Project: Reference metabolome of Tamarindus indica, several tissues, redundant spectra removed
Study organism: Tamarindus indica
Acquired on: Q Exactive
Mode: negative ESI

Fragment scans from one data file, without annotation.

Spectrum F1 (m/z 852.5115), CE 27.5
'61.988','1.00'

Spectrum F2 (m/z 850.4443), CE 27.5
'61.988','1.00'

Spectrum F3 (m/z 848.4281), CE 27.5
'61.988','1.00'

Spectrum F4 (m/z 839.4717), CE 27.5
'587.162','0.23'; '307.192','0.38'; '277.217','0.36'; '94.994','0.14'; '86.877','0.15'; '61.988','1.00'

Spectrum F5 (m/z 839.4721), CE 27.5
'646.812','0.22'; '459.390','0.19'; '307.192','0.34'; '277.217','0.36'; '180.898','0.18'; '177.032','0.16'; '80.092','0.19'; '78.959','0.27'; '61.988','1.00'

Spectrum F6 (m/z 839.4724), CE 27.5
'839.472','0.38'; '785.475','0.63'; '783.471','1.00'; '510.035','0.14'; '435.787','0.17'; '389.037','0.16'; '289.182','0.75'; '287.164','0.42'; '278.222','0.20'; '277.217','0.91'; '264.846','0.16'; '253.094','0.17'; '117.071','0.28'; '116.928','0.45'; '96.960','0.13'; '69.932','0.23'; '69.928','0.47'; '61.988','0.79'

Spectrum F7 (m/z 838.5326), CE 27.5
'61.988','1.00'

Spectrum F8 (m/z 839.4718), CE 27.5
'526.285','0.11'; '419.354','0.55'; '277.216','0.35'; '258.912','0.12'; '141.896','0.11'; '116.928','0.13'; '94.017','0.09'; '78.959','0.10'; '70.078','0.24'; '70.074','0.26'; '61.988','1.00'

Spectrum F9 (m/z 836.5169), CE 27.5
'61.988','1.00'

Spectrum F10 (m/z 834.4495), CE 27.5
'61.988','1.00'

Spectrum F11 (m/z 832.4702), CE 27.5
'61.988','1.00'

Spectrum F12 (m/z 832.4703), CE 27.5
'61.988','1.00'

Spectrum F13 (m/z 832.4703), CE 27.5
'61.988','1.00'

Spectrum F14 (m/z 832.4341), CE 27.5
'61.988','1.00'

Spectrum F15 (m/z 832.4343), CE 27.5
'61.988','1.00'

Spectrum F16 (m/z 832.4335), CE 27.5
'61.988','1.00'

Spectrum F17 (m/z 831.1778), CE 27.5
'253.035','0.36'; '121.030','1.00'; '112.988','0.04'; '87.009','0.06'

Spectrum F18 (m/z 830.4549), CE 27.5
'61.988','1.00'

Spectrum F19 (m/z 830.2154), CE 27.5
'580.138','0.16'; '579.135','1.00'; '459.093','0.13'; '429.083','0.05'; '357.061','0.07'; '339.051','0.04'; '327.051','0.14'; '309.040','0.17'; '299.053','0.06'; '298.048','0.37'; '297.040','0.08'; '285.040','0.06'; '206.082','0.17'; '164.072','0.12'; '147.045','0.05'; '133.029','0.05'

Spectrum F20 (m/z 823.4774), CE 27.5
'724.468','0.10'; '705.495','0.12'; '542.289','0.12'; '527.283','0.11'; '387.694','0.10'; '292.200','0.12'; '291.196','1.00'; '277.217','0.61'; '260.813','0.09'; '214.878','0.10'; '80.965','0.13'; '61.988','0.92'; '61.959','0.10'

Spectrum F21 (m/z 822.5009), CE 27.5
'61.988','1.00'

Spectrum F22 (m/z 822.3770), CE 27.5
'61.988','1.00'

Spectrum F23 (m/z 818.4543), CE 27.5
'61.988','1.00'

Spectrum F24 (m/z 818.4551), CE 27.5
'61.988','1.00'

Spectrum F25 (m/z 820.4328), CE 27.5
'61.988','1.00'

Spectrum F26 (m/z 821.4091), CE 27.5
'821.407','0.07'; '307.191','0.06'; '289.181','0.05'; '209.118','0.12'; '145.050','0.06'; '143.991','0.07'; '61.988','1.00'

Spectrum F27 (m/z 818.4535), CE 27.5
'61.988','1.00'

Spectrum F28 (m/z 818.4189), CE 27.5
'61.988','1.00'

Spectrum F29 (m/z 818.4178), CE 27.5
'80.965','0.04'; '61.988','1.00'

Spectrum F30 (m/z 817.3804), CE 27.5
'397.135','0.09'; '277.217','0.05'; '173.009','0.05'; '141.017','0.49'; '112.988','0.11'; '99.009','0.04'; '71.014','0.05'; '61.988','0.89'; '59.014','1.00'
